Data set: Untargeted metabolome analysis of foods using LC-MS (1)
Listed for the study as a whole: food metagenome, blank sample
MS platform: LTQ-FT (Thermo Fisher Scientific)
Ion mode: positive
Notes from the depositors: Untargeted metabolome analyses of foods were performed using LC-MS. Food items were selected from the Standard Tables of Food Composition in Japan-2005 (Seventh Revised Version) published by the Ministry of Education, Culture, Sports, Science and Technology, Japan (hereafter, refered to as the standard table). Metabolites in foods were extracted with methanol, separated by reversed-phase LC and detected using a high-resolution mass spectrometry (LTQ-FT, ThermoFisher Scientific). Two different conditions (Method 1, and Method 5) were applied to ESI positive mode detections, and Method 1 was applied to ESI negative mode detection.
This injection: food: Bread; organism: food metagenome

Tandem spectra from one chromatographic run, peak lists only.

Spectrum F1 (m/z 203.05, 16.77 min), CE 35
185.055 100
112.932 46
143.047 42
172.032 10
157.017 9
140.861 7
174.947 5
172.944 5
85.925 4
113.983 4
155.946 2

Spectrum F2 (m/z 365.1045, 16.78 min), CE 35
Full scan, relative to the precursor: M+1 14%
306.212 100
202.986 95
348.243 74
204.158 67
305.178 50
186.024 21
185.062 19
247.788 13
336.370 7
250.916 6
275.107 4
245.264 3
349.296 3
320.361 2
184.078 2
246.201 2
287.151 2
144.099 2

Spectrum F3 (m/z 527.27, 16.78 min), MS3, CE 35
365.183 100
347.201 21
467.348 17
437.210 3
468.477 2

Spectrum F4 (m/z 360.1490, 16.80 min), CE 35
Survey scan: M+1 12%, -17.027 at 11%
324.955 100
288.997 4
162.905 3
341.140 2

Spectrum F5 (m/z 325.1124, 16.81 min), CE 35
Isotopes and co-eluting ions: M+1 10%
268.179 100
269.147 65
288.980 47
271.042 15
288.362 10
162.925 10
307.074 7
212.144 5
144.967 4
259.036 4
253.310 3
127.034 2
184.062 2
247.110 2
222.884 2
304.806 1
308.167 1
211.250 1

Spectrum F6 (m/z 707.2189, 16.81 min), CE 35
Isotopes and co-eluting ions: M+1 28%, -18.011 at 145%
365.117 100
563.299 4
321.331 3
350.070 2
689.445 1
661.103 1
677.175 1
526.447 1
439.949 1

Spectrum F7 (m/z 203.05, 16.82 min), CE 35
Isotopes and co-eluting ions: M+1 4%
185.058 100
142.910 30
157.122 10
157.857 7
164.919 7
159.053 5
140.973 4
174.143 3

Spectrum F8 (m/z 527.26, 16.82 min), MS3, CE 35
365.136 100
347.186 26
467.266 13
509.151 2
366.124 2
185.042 1
275.352 1
305.175 1
437.300 1
407.234 1

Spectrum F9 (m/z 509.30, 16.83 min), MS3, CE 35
347.196 100
184.897 4
238.710 3
365.256 2
160.894 2
348.276 2

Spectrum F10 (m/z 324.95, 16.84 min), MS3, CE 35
288.779 100
162.736 75
144.905 37
270.973 16
126.723 11
306.626 10
180.610 7
246.765 6
285.703 6
224.912 6
251.951 5
129.637 3
247.422 3

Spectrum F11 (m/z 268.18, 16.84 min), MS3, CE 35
212.108 100
252.178 5
121.051 1

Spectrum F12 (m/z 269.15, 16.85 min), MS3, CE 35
213.065 100
212.117 28
253.220 6
168.922 2

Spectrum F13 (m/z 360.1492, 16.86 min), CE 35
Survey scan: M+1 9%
324.879 100
342.275 13
343.058 4
288.717 2
162.974 2
340.884 1
126.999 1

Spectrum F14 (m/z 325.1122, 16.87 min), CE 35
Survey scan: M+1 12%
268.175 100
269.134 25
288.865 13
270.941 4
212.055 3
162.881 2
306.869 2
252.810 1

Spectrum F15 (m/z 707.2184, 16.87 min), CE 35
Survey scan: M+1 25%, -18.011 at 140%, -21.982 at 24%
365.225 100
461.992 3
499.423 1
304.799 1

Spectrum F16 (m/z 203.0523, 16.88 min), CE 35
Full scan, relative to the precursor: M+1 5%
184.931 100
113.020 42
143.044 32
166.874 14
175.059 13
83.006 11

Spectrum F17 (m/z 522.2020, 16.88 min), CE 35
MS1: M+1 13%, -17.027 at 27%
324.996 100
486.362 99
486.993 71
504.759 58
288.943 34
342.910 23
483.552 13
462.779 11
403.901 9
430.746 8
321.188 7
503.193 7
350.104 7
240.884 6
439.334 5
314.183 5
434.316 4
366.182 4

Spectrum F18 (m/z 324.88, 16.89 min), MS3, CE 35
162.974 100
270.961 43
289.082 26
288.431 22
246.820 7
223.136 6
261.973 6
245.021 5
144.865 4
108.873 4
127.237 2

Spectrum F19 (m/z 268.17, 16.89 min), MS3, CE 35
212.113 100
252.186 9
166.126 1

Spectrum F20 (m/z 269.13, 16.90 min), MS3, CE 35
213.080 100
212.012 29
253.267 11
120.039 1

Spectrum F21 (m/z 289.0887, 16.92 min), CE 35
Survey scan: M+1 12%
188.991 100
271.203 72
280.150 6
171.047 4
252.910 2
127.065 2
199.015 1

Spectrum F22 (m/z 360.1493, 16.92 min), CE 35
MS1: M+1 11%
324.937 100
342.284 12
343.015 7

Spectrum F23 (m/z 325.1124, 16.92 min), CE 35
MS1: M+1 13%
268.147 100
269.166 25
288.804 12
212.123 3
271.061 3
307.142 3
162.828 2
253.049 1
144.829 1

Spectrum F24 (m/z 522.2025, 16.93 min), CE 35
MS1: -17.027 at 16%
324.975 100
486.547 80
504.727 60
487.184 56
503.765 34
433.885 10
431.937 10
342.705 9
461.562 9
264.267 9
359.246 7
162.956 7
232.892 7
349.227 7
253.038 6
289.169 6
449.974 5
378.338 4

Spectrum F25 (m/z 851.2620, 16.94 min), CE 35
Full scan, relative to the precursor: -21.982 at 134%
689.390 100
527.290 75
791.519 68
671.472 68
467.498 39
732.301 29
599.411 25
833.299 24
365.392 22
690.264 19
509.325 16
792.595 6

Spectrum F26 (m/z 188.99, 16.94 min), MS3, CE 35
125.036 100
171.090 95
94.774 63

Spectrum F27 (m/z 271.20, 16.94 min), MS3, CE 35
253.155 100
225.168 27

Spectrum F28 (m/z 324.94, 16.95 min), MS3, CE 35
162.834 100
288.884 91
145.054 64
126.852 20
270.878 19
222.894 6
114.969 5
97.033 3

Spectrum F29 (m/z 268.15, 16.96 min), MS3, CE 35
212.120 100
252.218 3

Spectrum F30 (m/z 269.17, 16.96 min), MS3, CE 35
213.037 100
212.003 20
184.116 3
252.517 2
156.878 2
253.139 1
185.345 1

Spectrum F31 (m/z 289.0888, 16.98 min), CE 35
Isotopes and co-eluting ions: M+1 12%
188.994 100
271.155 69
280.284 7
171.073 5
258.923 2
208.133 2
190.171 2
270.245 2
126.969 2
248.186 1
257.233 1
253.195 1
220.200 1

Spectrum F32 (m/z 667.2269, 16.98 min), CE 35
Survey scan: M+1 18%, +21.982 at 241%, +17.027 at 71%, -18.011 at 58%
527.408 100
549.005 33
486.799 20
559.031 17
595.244 17
592.968 15
534.924 15
648.640 14
610.033 12
429.107 9
525.369 8
533.205 4
326.987 2

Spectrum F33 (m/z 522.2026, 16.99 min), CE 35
486.680 100
325.027 57
504.487 35
377.409 15
345.098 9
505.191 9
461.996 9
370.270 8
477.209 7
342.945 6
433.403 5
259.950 5
355.249 5
484.754 4
288.821 4
261.042 3
487.442 3
405.464 3

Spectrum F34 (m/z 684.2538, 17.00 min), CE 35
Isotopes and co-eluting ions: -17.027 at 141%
666.595 100
324.931 46
595.414 40
612.700 30

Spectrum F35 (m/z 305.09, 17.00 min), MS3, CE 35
245.113 100
275.169 9
287.299 6
142.953 6
185.079 4
203.068 3
270.937 2

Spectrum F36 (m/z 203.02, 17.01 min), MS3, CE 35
113.139 100
124.346 61
142.802 50
184.964 37

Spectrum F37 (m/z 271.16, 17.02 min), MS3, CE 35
243.341 100
215.187 87
252.935 56
171.028 35

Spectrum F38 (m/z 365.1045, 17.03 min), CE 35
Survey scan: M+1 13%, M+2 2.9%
305.149 100
347.196 99
203.038 94
275.150 19
184.995 17
245.102 5
274.342 5
335.258 3
246.745 1
278.995 1
329.132 1
306.171 1
342.271 1

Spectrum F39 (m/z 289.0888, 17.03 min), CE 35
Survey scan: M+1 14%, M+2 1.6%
188.980 100
271.086 69
280.071 17
272.087 1
231.238 1

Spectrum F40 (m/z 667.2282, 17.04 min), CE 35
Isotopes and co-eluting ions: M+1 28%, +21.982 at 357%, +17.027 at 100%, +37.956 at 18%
527.298 100
630.632 23
649.151 21
517.378 15
546.728 13
487.044 9
488.888 8
536.104 6
549.438 6
578.475 4
592.966 3

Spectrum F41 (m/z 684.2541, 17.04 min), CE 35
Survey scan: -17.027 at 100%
666.811 100
343.112 48
539.219 40
250.918 33
528.242 25
522.586 24
589.369 21
429.064 19
597.768 18
648.780 15
544.258 8

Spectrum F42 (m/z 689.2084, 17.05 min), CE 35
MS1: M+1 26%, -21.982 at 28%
528.374 100
527.296 61
365.181 43
366.256 40
347.150 32
509.213 23
348.219 22
629.440 16
570.481 16
672.377 12
630.357 11
521.839 9
529.382 9
510.218 9
651.759 8
536.879 5
594.188 4
467.070 3

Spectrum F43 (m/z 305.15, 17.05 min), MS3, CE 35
245.157 100
185.073 9
275.280 7
287.163 5
142.967 3

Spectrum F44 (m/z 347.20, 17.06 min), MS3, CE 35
317.076 100
203.042 83
185.143 59
259.262 17
286.875 9
318.227 8
329.396 6
166.957 6
256.707 5

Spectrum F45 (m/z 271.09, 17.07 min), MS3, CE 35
253.026 100
211.119 78
126.883 51
162.889 24

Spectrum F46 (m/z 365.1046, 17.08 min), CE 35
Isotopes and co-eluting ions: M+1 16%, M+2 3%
203.046 100
305.174 97
347.189 84
275.063 25
185.076 12
244.913 4
320.030 2
287.162 2
265.261 1

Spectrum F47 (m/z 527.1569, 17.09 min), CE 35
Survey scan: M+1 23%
365.164 100
347.102 39
467.237 18
509.216 6
366.198 2
184.993 2
407.223 1
348.180 1

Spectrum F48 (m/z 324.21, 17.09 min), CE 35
268.150 100
212.174 3
305.994 1

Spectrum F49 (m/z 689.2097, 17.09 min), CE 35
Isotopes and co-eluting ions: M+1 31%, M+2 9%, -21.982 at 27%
527.214 100
528.325 67
365.164 55
347.226 40
509.179 21
366.329 14
629.419 13
348.182 13
630.287 9
510.336 8
671.691 4
631.378 3
529.409 2
569.296 2
581.708 2
599.277 2
306.237 1

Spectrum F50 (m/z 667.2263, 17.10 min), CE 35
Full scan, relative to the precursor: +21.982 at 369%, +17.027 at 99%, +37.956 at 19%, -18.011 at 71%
527.419 100
549.111 85
594.818 53
505.166 27
487.074 25
516.130 22
365.102 21
429.664 15
622.088 15
226.182 13
386.985 13
605.895 12
324.350 12
613.491 10
325.087 9
648.838 6
266.814 5
438.830 4

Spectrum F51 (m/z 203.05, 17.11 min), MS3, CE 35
143.351 100

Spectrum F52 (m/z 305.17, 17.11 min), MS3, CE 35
245.136 100
184.981 9
143.018 5
287.169 4
275.288 3

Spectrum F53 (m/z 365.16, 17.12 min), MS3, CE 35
203.090 100
184.922 81
305.145 54
347.263 15
275.083 5
245.193 2

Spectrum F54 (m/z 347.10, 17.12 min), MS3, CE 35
184.943 100
287.387 7

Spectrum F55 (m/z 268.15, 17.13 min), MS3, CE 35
212.134 100
252.128 5

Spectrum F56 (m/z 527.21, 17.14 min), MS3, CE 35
365.211 100
347.131 29
366.307 6
185.109 4
468.398 3
275.006 3
509.165 2
203.018 2
510.135 2
348.066 2

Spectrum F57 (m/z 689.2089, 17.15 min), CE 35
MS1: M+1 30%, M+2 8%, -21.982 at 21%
527.217 100
365.146 35
347.204 34
509.218 15
629.389 9
528.396 2
630.346 2
671.267 1
348.274 1

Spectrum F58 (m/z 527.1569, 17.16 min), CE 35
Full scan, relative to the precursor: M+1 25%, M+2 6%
365.215 100
347.105 37
467.184 20
509.199 8
366.348 2
468.208 2
304.889 1

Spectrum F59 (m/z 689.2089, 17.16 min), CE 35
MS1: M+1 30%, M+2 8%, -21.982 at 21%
527.220 100
528.231 50
365.211 33
347.190 26
366.125 15
509.191 14
348.189 6
629.357 5
630.276 5
510.275 3
367.292 2
570.256 1

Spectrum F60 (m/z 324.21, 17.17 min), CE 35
268.128 100
212.160 2
306.044 2
233.964 1

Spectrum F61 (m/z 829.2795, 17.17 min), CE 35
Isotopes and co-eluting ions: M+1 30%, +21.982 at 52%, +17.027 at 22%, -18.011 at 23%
711.056 100
604.794 83
619.003 75
748.900 56
672.984 33
366.714 18
811.052 15
585.166 10

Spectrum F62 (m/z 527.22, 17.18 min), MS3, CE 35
365.168 100
347.255 24
467.275 5
509.374 1

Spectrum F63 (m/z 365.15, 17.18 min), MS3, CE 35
305.131 100
202.956 84
184.976 28

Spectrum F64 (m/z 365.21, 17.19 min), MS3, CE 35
203.086 100
305.206 56
184.962 30
347.105 17
275.236 10
306.224 5
203.901 4
335.145 2
245.226 1

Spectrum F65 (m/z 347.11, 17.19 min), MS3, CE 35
185.082 100
143.120 18
245.106 16

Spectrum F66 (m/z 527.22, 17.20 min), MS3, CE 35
365.173 100
347.228 29
366.254 9
185.046 4
348.214 3
467.470 2
305.472 1
240.924 1

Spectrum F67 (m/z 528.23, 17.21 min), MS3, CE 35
366.223 100
365.230 41
348.189 16
304.924 3
347.204 3
185.993 2
203.941 2
203.282 2
510.280 2
438.255 2

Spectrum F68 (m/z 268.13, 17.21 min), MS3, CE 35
212.067 100
252.100 4
184.135 1

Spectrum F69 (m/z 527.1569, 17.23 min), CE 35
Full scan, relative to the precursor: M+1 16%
365.165 100
347.246 42
467.344 16
509.266 6
366.130 4
348.231 2
407.147 1

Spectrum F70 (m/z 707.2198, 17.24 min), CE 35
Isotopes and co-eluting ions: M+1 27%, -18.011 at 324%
365.273 100
526.849 3
689.167 3
586.152 3
670.837 2
633.446 2
499.235 2
382.196 2
543.373 2
609.065 2
479.132 1
347.386 1
545.044 1
552.636 1

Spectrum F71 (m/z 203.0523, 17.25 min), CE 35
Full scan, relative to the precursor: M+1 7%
184.933 100
113.033 42
143.131 32
156.977 14
173.167 11
175.062 10
173.890 5
161.904 4
117.949 3

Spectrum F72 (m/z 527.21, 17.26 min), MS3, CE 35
365.229 100
347.161 35
467.223 4
509.113 3
185.094 3
437.301 2

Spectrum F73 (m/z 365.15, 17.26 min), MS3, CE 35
203.022 100
305.148 87
184.999 57
275.194 16
335.198 5
143.049 4
347.110 3

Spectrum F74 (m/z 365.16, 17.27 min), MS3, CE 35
305.143 100
202.950 90
185.035 34
347.241 25
275.157 17
